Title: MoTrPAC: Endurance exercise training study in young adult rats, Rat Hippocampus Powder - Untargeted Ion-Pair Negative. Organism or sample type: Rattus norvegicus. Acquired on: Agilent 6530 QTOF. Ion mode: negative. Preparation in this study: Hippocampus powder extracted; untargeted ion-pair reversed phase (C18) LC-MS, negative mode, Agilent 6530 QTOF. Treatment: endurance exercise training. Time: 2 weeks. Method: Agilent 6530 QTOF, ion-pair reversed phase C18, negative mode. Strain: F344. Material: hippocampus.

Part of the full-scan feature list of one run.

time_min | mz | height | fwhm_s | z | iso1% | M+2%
14.48 | 943.005 | 1.0e3 | 11 | - | - | -
14.50 | 1034.010 | 2.1e3 | 33 | - | - | -
14.50 | 1064.015 | 1.9e3 | 36 | - | - | -
14.50 | 472.329 | 1.8e3 | 7 | - | - | -
14.50 | 1046.022 | 1.8e3 | 25 | - | - | -
14.50 | 1100.015 | 1.7e3 | 13 | - | - | -
14.50 | 1032.013 | 1.6e3 | 14 | - | - | -
14.50 | 570.320 | 1.6e3 | 26 | - | - | -
14.50 | 1022.017 | 1.5e3 | 25 | - | - | -
14.50 | 598.956 | 1.2e3 | 8 | - | - | -
14.50 | 995.010 | 1.1e3 | 22 | - | - | -
14.51 | 130.942 | 3.3e3 | 33 | - | - | -
14.51 | 1180.024 | 2.0e3 | 15 | - | - | -
14.51 | 1122.988 | 1.8e3 | 7 | - | - | -
14.51 | 1142.028 | 1.8e3 | 35 | - | - | -
14.51 | 1004.006 | 1.7e3 | 12 | - | - | -
14.51 | 1026.015 | 1.7e3 | 22 | - | - | -
14.51 | 1198.035 | 1.7e3 | 22 | - | - | -
14.51 | 1002.021 | 1.6e3 | 9 | - | - | -
14.51 | 1121.025 | 1.4e3 | 14 | - | - | -
14.51 | 1036.014 | 1.3e3 | 11 | - | - | -
14.51 | 944.022 | 1.0e3 | 4 | - | - | -
14.53 | 968.024 | 1.3e3 | 23 | - | - | -
14.55 | 810.582 | 2.3e3 | 15 | 1 | 31 | -
14.55 | 1124.027 | 2.1e3 | 23 | - | - | -
14.55 | 388.238 | 2.0e3 | 5 | - | - | -
14.55 | 1108.015 | 1.7e3 | 11 | - | - | -
14.55 | 1114.006 | 1.7e3 | 10 | - | - | -
14.55 | 1175.014 | 1.5e3 | 8 | - | - | -
14.55 | 205.156 | 1.5e3 | 5 | - | - | -
14.55 | 968.009 | 1.2e3 | 16 | - | - | -
14.55 | 920.003 | 1.2e3 | 12 | - | - | -
14.55 | 528.464 | 1.2e3 | 7 | - | - | -
14.55 | 962.005 | 1.1e3 | 12 | - | - | -
14.55 | 919.005 | 1.1e3 | 10 | - | - | -
14.55 | 495.320 | 1.0e3 | 8 | - | - | -
14.56 | 486.865 | 2.8e3 | 11 | - | - | -
14.56 | 1194.023 | 1.8e3 | 14 | - | - | -
14.56 | 512.297 | 1.6e3 | 32 | - | - | -
14.56 | 971.010 | 1.2e3 | 28 | - | - | -
14.56 | 960.008 | 1.2e3 | 11 | - | - | -
14.56 | 1129.022 | 1.1e3 | 12 | - | - | -
14.58 | 389.301 | 4.6e3 | 22 | 1 | 31 | -
14.58 | 309.169 | 2.6e3 | 6 | - | - | -
14.58 | 1104.009 | 1.6e3 | 6 | - | - | -
14.58 | 1125.012 | 1.4e3 | 9 | - | - | -
14.58 | 727.576 | 1.3e3 | 10 | - | - | -
14.58 | 963.998 | 1.2e3 | 6 | - | - | -
14.58 | 1092.011 | 1.2e3 | 14 | - | - | -
14.60 | 572.300 | 4.6e3 | 29 | - | - | -
14.60 | 990.975 | 4.5e3 | 6 | - | - | -
14.60 | 1160.929 | 2.8e3 | 7 | - | - | -
14.60 | 489.357 | 2.6e3 | 12 | - | - | -
14.60 | 822.596 | 1.6e3 | 18 | - | - | -
14.60 | 667.609 | 1.2e3 | 13 | 1 | 61 | -
14.60 | 965.991 | 1.2e3 | 5 | - | - | -
14.60 | 1089.001 | 1.0e3 | 6 | - | - | -
14.61 | 1075.954 | 3.4e3 | 5 | - | - | -
14.61 | 900.243 | 3.1e3 | 7 | 1 | 40 | -
14.61 | 985.220 | 2.5e3 | 6 | 1 | 47 | -
14.61 | 824.546 | 2.0e3 | 4 | - | - | -
14.61 | 991.993 | 1.8e3 | 8 | 1 | 66 | -
14.61 | 1060.022 | 1.8e3 | 29 | - | - | -
14.61 | 688.214 | 1.5e3 | 5 | - | - | -
14.61 | 1028.023 | 1.4e3 | 19 | - | - | -
14.61 | 563.119 | 1.2e3 | 5 | - | - | -
14.61 | 917.994 | 1.2e3 | 6 | - | - | -
14.61 | 653.067 | 1.2e3 | 4 | - | - | -
14.61 | 1000.008 | 1.1e3 | 9 | - | - | -
14.61 | 573.353 | 1.1e3 | 9 | - | - | -
14.61 | 571.320 | 1.1e3 | 20 | - | - | -
14.61 | 1137.024 | 1.1e3 | 12 | - | - | -
14.61 | 607.370 | 1.1e3 | 8 | - | - | -
14.61 | 527.318 | 1.0e3 | 4 | - | - | -
14.61 | 1156.168 | 1.0e3 | 5 | - | - | -
14.63 | 815.267 | 3.7e3 | 5 | - | - | -
14.63 | 227.199 | 3.4e3 | 7 | - | - | -
14.63 | 327.189 | 2.5e3 | 29 | - | - | -
14.63 | 730.606 | 2.1e3 | 11 | - | - | -
14.63 | 518.261 | 2.1e3 | 5 | - | - | -
14.63 | 586.316 | 2.0e3 | 21 | 1 | 44 | -
14.63 | 497.301 | 1.8e3 | 16 | - | - | -
14.63 | 767.436 | 1.7e3 | 4 | - | - | -
14.63 | 1170.027 | 1.5e3 | 11 | - | - | -
14.63 | 1160.031 | 1.3e3 | 11 | - | - | -
14.63 | 602.327 | 1.3e3 | 13 | - | - | -
14.63 | 1114.037 | 1.3e3 | 7 | - | - | -
14.63 | 483.117 | 1.2e3 | 4 | - | - | -
14.63 | 231.941 | 1.2e3 | 11 | - | - | -
14.63 | 1163.008 | 1.1e3 | 7 | - | - | -
14.63 | 1071.017 | 1.1e3 | 8 | - | - | -
14.65 | 728.255 | 2.6e3 | 4 | - | - | -
14.65 | 475.167 | 2.2e3 | 5 | - | - | -
14.65 | 478.142 | 1.9e3 | 7 | - | - | -
14.65 | 498.291 | 1.8e3 | 13 | - | - | -
14.65 | 314.165 | 1.6e3 | 5 | - | - | -
14.65 | 565.323 | 1.2e3 | 7 | - | - | -
14.65 | 910.003 | 1.2e3 | 12 | - | - | -
14.65 | 625.337 | 1.0e3 | 4 | - | - | -
14.66 | 302.166 | 2.7e3 | 5 | - | - | -
